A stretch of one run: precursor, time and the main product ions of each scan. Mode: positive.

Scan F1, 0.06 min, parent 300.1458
| m/z | rel. int. |
|---|---|
| 43.0524 | 9 |
| 45.0356 | 11 |
| 67.0359 | 15 |
| 69.0043 | 7 |
| 72.8964 | 7 |
| 87.8984 | 4 |
| 93.0568 | 7 |
| 93.0978 | 8 |
| 95.8915 | 5 |
| 106.0616 | 100 |
| 106.1180 | 6 |
| 119.0578 | 4 |
| 156.0177 | 5 |
| 196.7790 | 6 |
| 236.0839 | 15 |
| 236.1579 | 8 |
| 274.3121 | 5 |
| 292.9405 | 6 |

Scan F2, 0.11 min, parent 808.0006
| m/z | rel. int. |
|---|---|
| 140.9938 | 6 |
| 201.7740 | 14 |
| 209.1348 | 7 |
| 221.9433 | 12 |
| 242.2940 | 6 |
| 249.9335 | 7 |
| 295.7399 | 7 |
| 334.0203 | 13 |
| 379.3604 | 7 |
| 410.2495 | 6 |
| 423.8318 | 6 |
| 434.1234 | 6 |
| 442.3362 | 5 |
| 477.8621 | 7 |
| 480.0144 | 13 |
| 545.2252 | 9 |
| 582.6368 | 6 |
| 657.9783 | 6 |
| 688.2128 | 6 |
| 750.1527 | 6 |
| 764.3942 | 6 |
| 776.4770 | 6 |
| 778.4972 | 7 |
| 795.5615 | 6 |
| 808.0013 | 100 |

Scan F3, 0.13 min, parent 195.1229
| m/z | rel. int. |
|---|---|
| 45.0342 | 100 |
| 77.0382 | 36 |
| 77.0754 | 13 |
| 94.0892 | 13 |
| 103.9283 | 13 |
| 104.1216 | 10 |
| 135.0463 | 46 |

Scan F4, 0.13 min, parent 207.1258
| m/z | rel. int. |
|---|---|
| 88.0710 | 23 |
| 107.0579 | 24 |
| 124.0822 | 100 |
| 141.8931 | 30 |
| 195.9987 | 26 |
| 204.9271 | 21 |

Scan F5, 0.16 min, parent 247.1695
| m/z | rel. int. |
|---|---|
| 42.0338 | 87 |
| 94.8595 | 30 |
| 117.0496 | 42 |
| 122.0686 | 14 |
| 124.0817 | 100 |
| 124.1567 | 9 |
| 139.8160 | 10 |
| 172.1559 | 8 |
| 205.0842 | 17 |
| 235.1845 | 11 |
| 245.1835 | 16 |

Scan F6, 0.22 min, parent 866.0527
| m/z | rel. int. |
|---|---|
| 59.0592 | 100 |
| 69.0975 | 10 |
| 132.1411 | 13 |
| 139.0769 | 9 |
| 159.1905 | 8 |
| 229.8333 | 9 |
| 254.0837 | 8 |
| 295.9736 | 12 |
| 306.3049 | 11 |
| 308.9833 | 8 |
| 319.2806 | 10 |
| 319.3267 | 16 |
| 390.1881 | 11 |
| 415.7715 | 8 |
| 519.2819 | 8 |
| 561.6296 | 14 |
| 578.6627 | 11 |
| 579.1595 | 9 |
| 590.9714 | 12 |
| 614.1635 | 8 |
| 622.1752 | 9 |
| 637.5129 | 9 |
| 639.3852 | 9 |
| 646.8578 | 10 |
| 750.5905 | 14 |
| 773.5375 | 8 |
| 809.9568 | 10 |
| 849.3217 | 12 |

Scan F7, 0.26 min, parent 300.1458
| m/z | rel. int. |
|---|---|
| 45.0425 | 5 |
| 89.0601 | 11 |
| 93.0566 | 32 |
| 93.1117 | 5 |
| 93.9880 | 4 |
| 100.9629 | 4 |
| 106.0661 | 100 |
| 106.1159 | 14 |
| 107.0700 | 10 |
| 134.0756 | 4 |
| 137.0214 | 9 |
| 149.8887 | 5 |
| 168.0652 | 5 |
| 174.0829 | 4 |
| 177.0656 | 6 |
| 207.0410 | 6 |
| 221.8312 | 5 |
| 246.3107 | 4 |
| 275.0745 | 5 |
| 300.1423 | 5 |

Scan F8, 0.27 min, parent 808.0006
| m/z | rel. int. |
|---|---|
| 104.8904 | 5 |
| 121.0085 | 5 |
| 287.1911 | 5 |
| 287.2370 | 6 |
| 301.7221 | 8 |
| 302.9043 | 5 |
| 318.1058 | 6 |
| 350.4207 | 6 |
| 359.9558 | 12 |
| 369.8546 | 5 |
| 430.3169 | 5 |
| 455.8958 | 7 |
| 462.0362 | 5 |
| 473.2026 | 5 |
| 474.8659 | 5 |
| 523.9679 | 15 |
| 574.2494 | 5 |
| 594.1714 | 5 |
| 650.2945 | 5 |
| 660.7679 | 6 |
| 683.3988 | 6 |
| 730.9731 | 5 |
| 766.7777 | 6 |
| 781.6112 | 5 |
| 794.9943 | 5 |
| 804.1836 | 8 |
| 807.9902 | 100 |

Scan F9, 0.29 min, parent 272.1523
| m/z | rel. int. |
|---|---|
| 42.0355 | 100 |
| 81.9343 | 8 |
| 107.0569 | 27 |
| 108.0670 | 39 |
| 108.0961 | 10 |
| 109.0935 | 8 |
| 119.0529 | 11 |
| 124.0816 | 14 |
| 144.9014 | 9 |
| 149.0936 | 18 |
| 176.1078 | 10 |
| 231.1270 | 40 |
| 249.9530 | 6 |
| 260.2460 | 7 |
| 261.7865 | 7 |

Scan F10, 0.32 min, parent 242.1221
| m/z | rel. int. |
|---|---|
| 40.9078 | 10 |
| 62.9884 | 22 |
| 63.0074 | 11 |
| 106.0745 | 100 |
| 106.1161 | 13 |
| 126.8853 | 10 |
| 147.0503 | 39 |
| 169.1995 | 10 |
| 171.9376 | 11 |
| 175.0548 | 14 |
| 183.0608 | 11 |
| 198.2026 | 18 |
| 198.2488 | 9 |
| 206.2292 | 9 |

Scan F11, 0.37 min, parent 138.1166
| m/z | rel. int. |
|---|---|
| 87.0955 | 100 |
| 88.0761 | 39 |
| 92.9932 | 36 |
| 93.0618 | 71 |
| 95.0668 | 55 |
| 110.1011 | 58 |

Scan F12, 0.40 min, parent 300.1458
| m/z | rel. int. |
|---|---|
| 40.9550 | 3 |
| 41.0654 | 4 |
| 55.9147 | 4 |
| 68.0480 | 13 |
| 78.0364 | 15 |
| 84.0484 | 4 |
| 92.8890 | 11 |
| 106.0630 | 100 |
| 106.1154 | 6 |
| 108.0777 | 4 |
| 122.8421 | 4 |
| 141.9870 | 4 |
| 155.9965 | 7 |
| 206.1386 | 3 |
| 259.7924 | 3 |
| 266.8112 | 9 |
| 282.1313 | 6 |

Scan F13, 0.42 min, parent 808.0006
| m/z | rel. int. |
|---|---|
| 52.0411 | 20 |
| 88.9157 | 27 |
| 132.8682 | 26 |
| 158.1414 | 39 |
| 194.9066 | 33 |
| 200.9512 | 36 |
| 237.2812 | 100 |
| 268.0129 | 20 |
| 268.9823 | 20 |
| 272.1039 | 48 |
| 334.2365 | 20 |
| 346.6895 | 26 |
| 367.2198 | 21 |
| 384.9411 | 23 |
| 441.0842 | 22 |
| 473.9659 | 26 |
| 474.0884 | 29 |
| 478.7044 | 34 |
| 490.7808 | 46 |
| 491.9913 | 23 |
| 494.2893 | 27 |
| 519.0971 | 21 |
| 528.9589 | 23 |
| 545.8962 | 26 |
| 579.6309 | 21 |
| 632.0858 | 23 |
| 655.9615 | 23 |
| 772.2598 | 28 |

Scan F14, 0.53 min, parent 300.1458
| m/z | rel. int. |
|---|---|
| 45.0377 | 14 |
| 67.0384 | 27 |
| 67.0738 | 6 |
| 78.0353 | 34 |
| 78.0760 | 7 |
| 81.0380 | 5 |
| 93.0505 | 5 |
| 106.0622 | 100 |
| 111.0776 | 8 |
| 180.0219 | 6 |
| 180.1143 | 5 |
| 232.1993 | 5 |
| 300.1494 | 28 |

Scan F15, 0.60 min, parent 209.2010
| m/z | rel. int. |
|---|---|
| 45.0477 | 100 |
| 55.0509 | 8 |
| 55.0714 | 7 |
| 63.9128 | 6 |
| 127.1315 | 6 |
| 137.0871 | 12 |
| 194.9305 | 5 |

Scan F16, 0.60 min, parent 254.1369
| m/z | rel. int. |
|---|---|
| 55.9707 | 17 |
| 100.1332 | 15 |
| 105.1176 | 42 |
| 132.0815 | 100 |
| 145.0733 | 49 |
| 146.1762 | 19 |
| 206.7573 | 14 |
| 224.8276 | 13 |

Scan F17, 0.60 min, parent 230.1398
| m/z | rel. int. |
|---|---|
| 65.0382 | 99 |
| 65.0659 | 16 |
| 79.0521 | 63 |
| 84.9932 | 15 |
| 104.0428 | 22 |
| 106.0669 | 61 |
| 106.1296 | 11 |
| 106.9644 | 13 |
| 107.0648 | 17 |
| 131.0643 | 29 |
| 132.0722 | 40 |
| 132.9822 | 14 |
| 148.0922 | 18 |
| 159.8433 | 19 |
| 168.0844 | 16 |
| 183.0749 | 26 |
| 183.1085 | 10 |
| 202.1028 | 33 |
| 230.1366 | 100 |

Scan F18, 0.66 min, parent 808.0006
| m/z | rel. int. |
|---|---|
| 46.0541 | 5 |
| 160.0832 | 6 |
| 204.8210 | 4 |
| 215.8141 | 17 |
| 263.7139 | 6 |
| 268.0316 | 7 |
| 308.3574 | 5 |
| 321.0950 | 6 |
| 326.8116 | 5 |
| 338.9257 | 4 |
| 373.2207 | 10 |
| 379.2033 | 5 |
| 381.1187 | 5 |
| 388.6689 | 5 |
| 404.2684 | 7 |
| 406.4310 | 8 |
| 438.7552 | 6 |
| 448.9565 | 5 |
| 473.6777 | 10 |
| 499.9089 | 5 |
| 503.1381 | 12 |
| 513.0292 | 5 |
| 538.9265 | 5 |
| 574.5112 | 5 |
| 624.1962 | 7 |
| 679.7549 | 5 |
| 695.9817 | 11 |
| 807.9944 | 100 |

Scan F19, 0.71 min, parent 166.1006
| m/z | rel. int. |
|---|---|
| 42.0344 | 100 |
| 55.0420 | 18 |
| 55.0645 | 10 |
| 58.0639 | 85 |
| 66.0359 | 24 |
| 93.0776 | 11 |
| 94.8932 | 9 |

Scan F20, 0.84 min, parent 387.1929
| m/z | rel. int. |
|---|---|
| 45.0453 | 17 |
| 45.0606 | 7 |
| 55.0546 | 5 |
| 68.0843 | 6 |
| 83.0499 | 67 |
| 83.0799 | 11 |
| 83.0990 | 8 |
| 87.0695 | 8 |
| 105.0738 | 6 |
| 151.8204 | 4 |
| 158.8697 | 7 |
| 175.0171 | 100 |
| 175.0874 | 12 |
| 193.7857 | 5 |
| 213.9216 | 5 |
| 217.0431 | 5 |
| 231.0709 | 10 |
| 270.0192 | 4 |
| 275.0686 | 40 |
| 290.7383 | 4 |
| 331.1209 | 26 |
| 348.8758 | 5 |
| 366.8678 | 5 |
| 372.2790 | 9 |
| 372.3202 | 4 |

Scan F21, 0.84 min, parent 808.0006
| m/z | rel. int. |
|---|---|
| 111.1284 | 12 |
| 140.9392 | 6 |
| 152.8829 | 6 |
| 172.9409 | 5 |
| 206.0561 | 6 |
| 211.9568 | 27 |
| 245.1992 | 7 |
| 255.9138 | 8 |
| 255.9644 | 5 |
| 262.8812 | 5 |
| 282.0052 | 22 |
| 285.1291 | 6 |
| 302.3054 | 6 |
| 319.9382 | 7 |
| 339.3068 | 6 |
| 344.1274 | 8 |
| 359.9365 | 7 |
| 389.2055 | 6 |
| 467.1751 | 8 |
| 528.0788 | 6 |
| 556.3196 | 5 |
| 592.6190 | 6 |
| 598.1835 | 5 |
| 676.3755 | 7 |
| 676.6893 | 9 |
| 760.6042 | 5 |
| 792.2284 | 5 |
| 808.0068 | 100 |

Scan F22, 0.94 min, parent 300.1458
| m/z | rel. int. |
|---|---|
| 78.0314 | 7 |
| 78.0517 | 5 |
| 91.9179 | 4 |
| 93.0558 | 6 |
| 101.1019 | 4 |
| 106.0635 | 100 |
| 118.9947 | 6 |
| 137.0094 | 37 |
| 137.0502 | 12 |
| 147.0238 | 6 |
| 197.0940 | 5 |
| 208.0697 | 11 |
| 209.9591 | 10 |
| 242.1500 | 10 |
| 270.0966 | 10 |
| 283.0765 | 4 |
| 290.3514 | 4 |

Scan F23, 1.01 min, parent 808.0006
| m/z | rel. int. |
|---|---|
| 51.9540 | 4 |
| 54.0616 | 4 |
| 68.0463 | 4 |
| 80.9750 | 4 |
| 101.0915 | 11 |
| 132.1276 | 4 |
| 198.0466 | 4 |
| 299.9342 | 29 |
| 299.9920 | 8 |
| 306.2531 | 5 |
| 324.7487 | 5 |
| 340.8882 | 6 |
| 351.0560 | 5 |
| 373.2428 | 4 |
| 382.8478 | 4 |
| 414.4962 | 5 |
| 452.2491 | 4 |
| 505.0686 | 9 |
| 509.4315 | 8 |
| 512.3406 | 7 |
| 556.6171 | 6 |
| 578.1985 | 4 |
| 586.0656 | 5 |
| 587.2899 | 5 |
| 631.9129 | 4 |
| 662.2883 | 5 |
| 759.8759 | 6 |
| 807.9949 | 100 |

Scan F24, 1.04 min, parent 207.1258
| m/z | rel. int. |
|---|---|
| 42.0323 | 100 |
| 45.9293 | 7 |
| 80.0503 | 37 |
| 91.1217 | 18 |
| 109.9568 | 9 |
| 160.8981 | 7 |
| 161.8538 | 7 |
| 173.1447 | 7 |

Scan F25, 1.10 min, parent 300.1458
| m/z | rel. int. |
|---|---|
| 54.0420 | 6 |
| 59.9980 | 6 |
| 79.0534 | 15 |
| 89.0558 | 26 |
| 89.0767 | 15 |
| 91.9947 | 4 |
| 92.0474 | 24 |
| 93.0557 | 31 |
| 93.1220 | 4 |
| 94.0521 | 9 |
| 101.8596 | 4 |
| 106.0657 | 100 |
| 106.1161 | 10 |
| 107.0671 | 6 |
| 107.0880 | 5 |
| 147.0658 | 4 |
| 194.8262 | 4 |
| 220.0130 | 4 |

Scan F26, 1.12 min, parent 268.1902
| m/z | rel. int. |
|---|---|
| 41.0413 | 18 |
| 45.0266 | 11 |
| 53.0611 | 10 |
| 57.0710 | 43 |
| 71.0398 | 8 |
| 77.0354 | 21 |
| 79.0530 | 44 |
| 83.1080 | 8 |
| 93.0681 | 100 |
| 93.9052 | 11 |
| 107.0627 | 78 |
| 107.1260 | 12 |
| 117.1600 | 9 |
| 118.0679 | 33 |
| 119.0701 | 57 |
| 166.0830 | 8 |
| 167.0764 | 16 |
| 168.0814 | 55 |
| 168.1140 | 13 |
| 169.0834 | 72 |
| 183.0879 | 24 |
| 186.0987 | 11 |
| 186.1302 | 15 |
| 211.1311 | 41 |
| 211.1746 | 12 |
| 237.8345 | 9 |
| 251.1712 | 14 |

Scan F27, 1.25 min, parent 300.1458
| m/z | rel. int. |
|---|---|
| 45.0368 | 17 |
| 69.0067 | 4 |
| 70.8905 | 9 |
| 88.1085 | 4 |
| 106.0626 | 100 |
| 106.1344 | 4 |
| 106.8498 | 4 |
| 121.0082 | 38 |
| 121.0519 | 6 |
| 147.0248 | 21 |
| 148.0712 | 4 |
| 175.0923 | 6 |
| 178.2303 | 4 |
| 196.8196 | 5 |
| 238.0552 | 4 |

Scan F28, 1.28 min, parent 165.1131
| m/z | rel. int. |
|---|---|
| 42.0378 | 100 |
| 42.0609 | 19 |
| 51.0382 | 16 |
| 53.0418 | 25 |
| 66.0341 | 54 |
| 76.9229 | 12 |

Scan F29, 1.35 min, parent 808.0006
| m/z | rel. int. |
|---|---|
| 52.9969 | 6 |
| 66.0938 | 6 |
| 87.8876 | 6 |
| 95.0218 | 6 |
| 137.1460 | 6 |
| 167.8422 | 6 |
| 221.8230 | 6 |
| 276.3373 | 9 |
| 367.1315 | 6 |
| 400.3589 | 6 |
| 423.1708 | 6 |
| 472.7658 | 6 |
| 492.0993 | 6 |
| 545.6678 | 7 |
| 564.2320 | 6 |
| 587.3450 | 6 |
| 651.4674 | 7 |
| 654.7850 | 6 |
| 673.5845 | 6 |
| 697.6781 | 7 |
| 698.4033 | 6 |
| 698.5433 | 6 |
| 745.3309 | 14 |
| 776.8317 | 8 |
| 784.4062 | 6 |
| 808.0060 | 100 |

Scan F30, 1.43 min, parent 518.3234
| m/z | rel. int. |
|---|---|
| 71.8997 | 24 |
| 86.0620 | 24 |
| 101.0731 | 34 |
| 146.9855 | 100 |
| 147.0243 | 43 |
| 271.7905 | 25 |
| 276.8966 | 23 |
| 313.2632 | 67 |
| 339.9313 | 39 |
| 345.9038 | 29 |
| 365.4275 | 23 |
| 407.4524 | 35 |
| 408.2382 | 24 |
| 408.6571 | 42 |
| 434.4349 | 24 |
| 459.2381 | 49 |
| 516.6920 | 36 |

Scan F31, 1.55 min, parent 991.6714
| m/z | rel. int. |
|---|---|
| 86.0991 | 11 |
| 104.1089 | 13 |
| 124.9195 | 9 |
| 145.0602 | 5 |
| 168.9247 | 5 |
| 184.0833 | 6 |
| 203.8284 | 5 |
| 217.8452 | 7 |
| 251.0050 | 5 |
| 297.7977 | 6 |
| 299.9432 | 5 |
| 330.9857 | 12 |
| 350.7542 | 5 |
| 375.2540 | 5 |
| 407.3112 | 6 |
| 493.2144 | 6 |
| 496.3437 | 100 |
| 497.3523 | 8 |
| 560.0662 | 5 |
| 600.4323 | 6 |
| 602.7372 | 6 |
| 727.9635 | 5 |
| 808.9505 | 5 |
| 909.1373 | 6 |
| 929.3156 | 8 |
| 937.2230 | 5 |
| 972.4188 | 5 |
| 991.6777 | 53 |

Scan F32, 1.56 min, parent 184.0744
| m/z | rel. int. |
|---|---|
| 43.0287 | 19 |
| 45.0314 | 86 |
| 51.0198 | 100 |
| 51.0716 | 13 |
| 56.0467 | 55 |
| 58.0646 | 43 |
| 74.0534 | 13 |
| 98.9808 | 45 |
| 99.0020 | 18 |
| 104.1009 | 18 |
| 109.9574 | 15 |
| 125.0099 | 15 |
| 127.1312 | 15 |
| 146.9758 | 14 |
| 157.0313 | 38 |

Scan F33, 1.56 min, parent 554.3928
| m/z | rel. int. |
|---|---|
| 59.0461 | 9 |
| 71.0834 | 22 |
| 86.0956 | 13 |
| 87.9892 | 12 |
| 104.1016 | 87 |
| 104.1299 | 38 |
| 152.9191 | 13 |
| 184.0746 | 100 |
| 184.1152 | 27 |
| 229.8591 | 14 |
| 234.7528 | 12 |
| 247.1184 | 9 |
| 265.0022 | 9 |
| 313.2673 | 34 |
| 313.3174 | 10 |
| 362.2173 | 11 |
| 402.8834 | 10 |
| 496.3519 | 100 |
| 496.4163 | 30 |
| 521.9797 | 9 |
| 543.2322 | 26 |
| 544.6891 | 26 |
| 547.4937 | 13 |

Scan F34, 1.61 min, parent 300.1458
| m/z | rel. int. |
|---|---|
| 73.0285 | 12 |
| 78.0357 | 7 |
| 88.9924 | 8 |
| 93.0576 | 59 |
| 93.0935 | 9 |
| 106.0633 | 100 |
| 106.0897 | 12 |
| 116.8992 | 8 |
| 150.0374 | 15 |
| 173.1003 | 21 |
| 183.7944 | 9 |
| 186.9462 | 7 |
| 199.1798 | 7 |
| 208.0626 | 24 |
| 210.0410 | 12 |
| 264.2445 | 8 |
| 282.1371 | 18 |
| 288.3296 | 7 |
| 291.1841 | 8 |
| 293.8167 | 11 |
| 300.1433 | 31 |

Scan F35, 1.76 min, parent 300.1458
| m/z | rel. int. |
|---|---|
| 57.0651 | 18 |
| 57.0883 | 11 |
| 75.8938 | 7 |
| 80.0461 | 46 |
| 81.0686 | 18 |
| 85.9599 | 7 |
| 93.0562 | 100 |
| 106.0641 | 61 |
| 106.1086 | 16 |
| 108.0831 | 7 |
| 117.9388 | 6 |
| 120.0378 | 6 |
| 146.0936 | 15 |
| 146.1486 | 6 |
| 160.0710 | 19 |
| 233.8653 | 8 |
| 237.1360 | 6 |
| 281.0988 | 15 |
| 282.2743 | 10 |
| 287.9779 | 9 |
| 300.1421 | 19 |

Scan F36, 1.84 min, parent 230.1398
| m/z | rel. int. |
|---|---|
| 42.0350 | 95 |
| 66.0364 | 100 |
| 77.0355 | 69 |
| 82.0593 | 49 |
| 82.0747 | 26 |
| 95.8638 | 13 |
| 107.0591 | 64 |
| 119.1407 | 13 |
| 124.0778 | 29 |
| 135.8244 | 15 |
| 147.0805 | 21 |
| 148.0849 | 24 |
| 149.0797 | 23 |
| 151.1840 | 12 |
| 169.0657 | 12 |
| 171.0751 | 13 |
| 179.9061 | 22 |
| 187.0694 | 26 |

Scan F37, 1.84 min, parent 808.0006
| m/z | rel. int. |
|---|---|
| 63.0010 | 6 |
| 108.1047 | 5 |
| 125.8696 | 5 |
| 145.8918 | 5 |
| 155.8241 | 5 |
| 158.8985 | 5 |
| 163.1727 | 7 |
| 176.8301 | 5 |
| 253.9466 | 5 |
| 264.2273 | 5 |
| 306.3235 | 5 |
| 313.1172 | 10 |
| 346.0064 | 6 |
| 453.5569 | 5 |
| 525.5290 | 5 |
| 535.3190 | 5 |
| 602.0669 | 6 |
| 636.9908 | 5 |
| 643.1348 | 5 |
| 676.5206 | 7 |
| 699.8947 | 4 |
| 726.7718 | 5 |
| 736.7791 | 5 |
| 744.6726 | 5 |
| 766.3497 | 8 |
| 788.5302 | 12 |
| 788.9173 | 6 |
| 807.9921 | 100 |

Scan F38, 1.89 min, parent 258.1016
| m/z | rel. int. |
|---|---|
| 41.0301 | 7 |
| 42.0379 | 13 |
| 87.0775 | 31 |
| 92.0502 | 6 |
| 102.1091 | 6 |
| 106.0660 | 100 |
| 106.1163 | 13 |
| 120.9203 | 6 |
| 121.8760 | 6 |
| 125.0415 | 6 |
| 136.8503 | 6 |
| 145.9749 | 6 |
| 160.0899 | 17 |
| 161.0692 | 6 |
| 238.7657 | 9 |
| 240.0859 | 37 |

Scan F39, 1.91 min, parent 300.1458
| m/z | rel. int. |
|---|---|
| 59.9892 | 7 |
| 75.9638 | 7 |
| 77.0383 | 11 |
| 90.9654 | 12 |
| 93.0612 | 34 |
| 106.0622 | 99 |
| 124.9388 | 9 |
| 135.1203 | 14 |
| 159.0903 | 41 |
| 159.1469 | 7 |
| 180.0329 | 16 |
| 185.1126 | 38 |
| 193.2021 | 7 |
| 202.9100 | 7 |
| 209.9328 | 11 |
| 281.2045 | 7 |
| 300.1420 | 100 |

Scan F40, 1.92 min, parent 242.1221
| m/z | rel. int. |
|---|---|
| 80.0447 | 17 |
| 80.0685 | 9 |
| 86.0504 | 7 |
| 95.0576 | 52 |
| 95.1218 | 9 |
| 106.0631 | 100 |
| 106.1238 | 7 |
| 114.9624 | 8 |
| 160.0499 | 18 |
| 160.1653 | 7 |
| 220.1777 | 8 |
| 242.1201 | 11 |

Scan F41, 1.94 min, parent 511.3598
| m/z | rel. int. |
|---|---|
| 71.0841 | 6 |
| 86.0974 | 31 |
| 87.0965 | 8 |
| 87.1137 | 4 |
| 104.1045 | 100 |
| 105.1120 | 21 |
| 105.8762 | 15 |
| 111.0736 | 4 |
| 124.9923 | 12 |
| 133.0863 | 10 |
| 167.0674 | 10 |
| 184.0701 | 100 |
| 185.0784 | 17 |
| 185.1259 | 5 |
| 249.0985 | 6 |
| 258.1129 | 5 |
| 300.8686 | 8 |
| 304.6665 | 6 |
| 309.2998 | 8 |
| 325.3907 | 4 |
| 327.2722 | 4 |
| 328.3090 | 4 |
| 345.3628 | 4 |
| 351.0450 | 6 |
| 368.1007 | 5 |
| 433.2526 | 8 |
| 482.1540 | 5 |
| 493.3341 | 28 |

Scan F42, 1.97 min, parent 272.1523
| m/z | rel. int. |
|---|---|
| 64.0324 | 10 |
| 67.0561 | 61 |
| 67.0799 | 20 |
| 107.0635 | 56 |
| 118.9398 | 12 |
| 138.9616 | 11 |
| 145.8916 | 10 |
| 148.0796 | 100 |
| 195.1767 | 11 |
| 241.0699 | 18 |

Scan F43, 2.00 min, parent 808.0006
| m/z | rel. int. |
|---|---|
| 45.0372 | 20 |
| 95.9088 | 9 |
| 106.8590 | 7 |
| 162.9600 | 36 |
| 163.0219 | 8 |
| 192.0078 | 16 |
| 219.7660 | 7 |
| 225.2595 | 9 |
| 262.0471 | 20 |
| 284.1022 | 6 |
| 304.6971 | 7 |
| 311.8680 | 9 |
| 349.2776 | 10 |
| 350.4008 | 7 |
| 379.9303 | 7 |
| 393.7252 | 9 |
| 418.0826 | 13 |
| 428.1095 | 8 |
| 469.0025 | 8 |
| 478.6651 | 8 |
| 521.1149 | 7 |
| 543.9679 | 30 |
| 621.4742 | 6 |
| 658.2890 | 9 |
| 672.5908 | 24 |
| 695.6156 | 7 |
| 747.6694 | 8 |
| 808.0060 | 100 |

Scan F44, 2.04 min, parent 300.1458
| m/z | rel. int. |
|---|---|
| 45.0341 | 30 |
| 45.0577 | 15 |
| 57.0683 | 18 |
| 57.0844 | 14 |
| 80.0506 | 5 |
| 80.0659 | 6 |
| 90.9661 | 9 |
| 93.0559 | 17 |
| 106.0637 | 100 |
| 106.1008 | 12 |
| 118.9962 | 21 |
| 119.0446 | 7 |
| 137.0056 | 28 |
| 147.0387 | 9 |
| 162.0797 | 6 |
| 187.0964 | 18 |
| 208.1626 | 9 |
| 216.1403 | 39 |
| 216.1751 | 10 |
| 236.1003 | 11 |
| 292.7251 | 4 |

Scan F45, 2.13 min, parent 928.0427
| m/z | rel. int. |
|---|---|
| 110.1015 | 8 |
| 112.8496 | 6 |
| 121.0505 | 9 |
| 216.1529 | 14 |
| 280.2807 | 5 |
| 330.1012 | 5 |
| 408.2396 | 7 |
| 455.2703 | 7 |
| 482.5588 | 6 |
| 495.6927 | 7 |
| 510.8331 | 7 |
| 510.9343 | 11 |
| 546.1644 | 6 |
| 557.9048 | 12 |
| 571.1158 | 7 |
| 599.3356 | 5 |
| 627.5159 | 7 |
| 654.6702 | 8 |
| 661.4598 | 8 |
| 688.0236 | 27 |
| 752.8766 | 6 |
| 773.7762 | 8 |
| 802.3479 | 6 |
| 807.9930 | 100 |
| 808.3146 | 7 |
| 810.9103 | 6 |
| 831.0732 | 9 |
| 832.1666 | 5 |

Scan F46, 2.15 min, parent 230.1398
| m/z | rel. int. |
|---|---|
| 42.0347 | 100 |
| 44.9532 | 9 |
| 66.0310 | 14 |
| 131.0667 | 23 |
| 131.0995 | 11 |
| 131.1266 | 8 |
| 133.1561 | 8 |
| 209.7748 | 7 |
| 224.2162 | 12 |
| 228.2162 | 10 |

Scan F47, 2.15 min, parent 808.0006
| m/z | rel. int. |
|---|---|
| 45.9797 | 23 |
| 96.0041 | 21 |
| 97.0916 | 24 |
| 111.0373 | 21 |
| 127.9225 | 37 |
| 209.7912 | 23 |
| 230.9665 | 21 |
| 274.0742 | 29 |
| 306.0217 | 21 |
| 355.9155 | 21 |
| 357.2928 | 21 |
| 365.2846 | 21 |
| 401.6741 | 21 |
| 408.2653 | 100 |
| 416.8143 | 27 |
| 431.9377 | 30 |
| 487.7957 | 23 |
| 491.1125 | 27 |
| 501.2921 | 42 |
| 501.7652 | 99 |
| 515.3652 | 65 |
| 540.6616 | 25 |
| 608.8369 | 25 |
| 623.7237 | 26 |
| 632.3313 | 23 |
| 676.0767 | 28 |
| 685.0976 | 23 |
| 789.3843 | 26 |

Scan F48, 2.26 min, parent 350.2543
| m/z | rel. int. |
|---|---|
| 59.0319 | 50 |
| 68.9776 | 8 |
| 87.0633 | 100 |
| 87.0905 | 15 |
| 115.0884 | 23 |
| 116.0844 | 34 |
| 116.1096 | 11 |
| 136.9051 | 18 |
| 153.8641 | 11 |
| 198.1923 | 17 |
| 205.8170 | 10 |
| 223.7953 | 10 |
| 223.9070 | 9 |
| 245.8925 | 9 |
| 295.0194 | 20 |
| 299.7840 | 9 |
| 300.2516 | 9 |
| 331.6897 | 10 |
| 338.0595 | 10 |
| 344.0529 | 9 |
| 347.9813 | 10 |

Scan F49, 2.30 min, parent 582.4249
| m/z | rel. int. |
|---|---|
| 55.8929 | 16 |
| 70.0460 | 14 |
| 104.1093 | 92 |
| 104.8835 | 16 |
| 106.9173 | 25 |
| 110.1192 | 15 |
| 112.0382 | 15 |
| 130.1737 | 16 |
| 137.0249 | 15 |
| 184.0622 | 91 |
| 262.3223 | 14 |
| 349.7010 | 23 |
| 379.6752 | 15 |
| 457.1821 | 19 |
| 460.2336 | 32 |
| 472.9403 | 31 |
| 489.5289 | 19 |
| 498.3180 | 18 |
| 506.3739 | 15 |
| 506.4094 | 17 |
| 509.7952 | 17 |
| 511.3659 | 14 |
| 524.3658 | 100 |
| 528.0082 | 21 |
| 555.1239 | 34 |
| 555.1673 | 15 |
| 573.1633 | 17 |
| 579.4123 | 28 |

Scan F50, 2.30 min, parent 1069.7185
| m/z | rel. int. |
|---|---|
| 68.0189 | 10 |
| 97.9882 | 17 |
| 104.1071 | 30 |
| 134.8350 | 11 |
| 151.9623 | 15 |
| 241.1447 | 11 |
| 270.9828 | 10 |
| 284.3239 | 10 |
| 303.0151 | 10 |
| 323.7335 | 10 |
| 371.0270 | 12 |
| 406.7554 | 10 |
| 432.2424 | 10 |
| 457.4183 | 10 |
| 469.0266 | 11 |
| 487.3053 | 10 |
| 546.3573 | 73 |
| 548.5442 | 19 |
| 566.9919 | 11 |
| 571.1462 | 27 |
| 588.7477 | 45 |
| 708.0029 | 25 |
| 736.6995 | 10 |
| 855.4258 | 13 |
| 858.9742 | 10 |
| 915.9635 | 15 |
| 989.3844 | 14 |
| 1069.7220 | 100 |

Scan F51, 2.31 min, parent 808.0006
| m/z | rel. int. |
|---|---|
| 100.9284 | 8 |
| 260.0421 | 8 |
| 279.7711 | 8 |
| 327.9028 | 8 |
| 390.8121 | 11 |
| 428.4683 | 8 |
| 428.9449 | 10 |
| 492.3822 | 15 |
| 541.7303 | 12 |
| 546.4167 | 9 |
| 547.3737 | 11 |
| 612.2432 | 14 |
| 621.0148 | 8 |
| 659.7033 | 8 |
| 660.7220 | 9 |
| 691.1547 | 8 |
| 692.2254 | 10 |
| 704.3395 | 8 |
| 778.5778 | 8 |
| 791.6060 | 8 |
| 807.9932 | 100 |

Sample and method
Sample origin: Rattus norvegicus
This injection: treatment: whole grain + resistant starch; method: lipidomics CSH MS/MS positive; material: plasma; group: pooled sample per diet group
Project: Metabolomics Workbench ST000343 - GNPS - Modification of metabolites by gut microbiota in response to diet
